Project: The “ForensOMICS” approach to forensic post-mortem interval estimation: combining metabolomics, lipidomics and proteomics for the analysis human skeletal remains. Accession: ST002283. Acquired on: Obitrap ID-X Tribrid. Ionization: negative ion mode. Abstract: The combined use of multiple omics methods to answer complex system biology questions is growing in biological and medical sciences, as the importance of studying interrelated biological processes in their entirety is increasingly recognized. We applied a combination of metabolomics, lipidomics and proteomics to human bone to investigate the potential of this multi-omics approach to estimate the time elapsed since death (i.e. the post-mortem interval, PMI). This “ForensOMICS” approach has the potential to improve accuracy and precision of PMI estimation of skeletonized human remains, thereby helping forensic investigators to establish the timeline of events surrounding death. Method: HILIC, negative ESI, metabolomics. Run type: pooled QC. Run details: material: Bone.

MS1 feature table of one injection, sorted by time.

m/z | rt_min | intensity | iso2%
705.516 | 4.74 | 7.7e4 | -
602.481 | 4.74 | 5.1e4 | -
756.568 | 4.74 | 5.0e4 | -
1089.681 | 4.75 | 1.1e5 | -
580.498 | 4.75 | 4.7e4 | -
1079.652 | 4.77 | 2.3e5 | 74
1063.665 | 4.77 | 1.8e5 | 25
755.565 | 4.77 | 8.5e4 | -
1106.671 | 4.77 | 5.4e4 | 36
1177.642 | 4.77 | 5.1e4 | -
1090.685 | 4.78 | 7.1e4 | -
597.410 | 4.78 | 7.0e4 | -
461.304 | 4.78 | 5.2e4 | -
761.551 | 4.79 | 5.4e4 | -
679.511 | 4.80 | 6.1e4 | -
614.399 | 4.80 | 5.3e4 | -
871.651 | 4.84 | 5.1e4 | -
741.528 | 4.84 | 4.8e4 | 43
1118.720 | 4.85 | 6.6e4 | 80
789.142 | 4.86 | 6.4e4 | -
787.570 | 4.86 | 5.1e4 | -
621.471 | 4.86 | 4.6e4 | -
807.624 | 4.86 | 5.8e4 | -
790.143 | 4.86 | 5.7e4 | -
768.546 | 4.87 | 5.5e4 | -
766.589 | 4.87 | 4.9e4 | -
767.543 | 4.87 | 4.8e4 | -
775.570 | 4.88 | 1.2e5 | -
997.236 | 4.89 | 5.1e4 | 61
497.338 | 4.90 | 1.0e5 | 33
1137.682 | 4.91 | 5.3e4 | -
727.512 | 4.92 | 1.5e5 | 33
524.357 | 4.92 | 1.0e5 | -
439.414 | 4.92 | 9.8e4 | -
765.584 | 4.92 | 9.3e4 | -
1128.655 | 4.92 | 8.3e4 | 29
412.121 | 4.92 | 8.1e4 | -
1127.653 | 4.92 | 6.7e4 | -
851.517 | 4.92 | 5.9e4 | -
621.344 | 4.92 | 5.5e4 | -
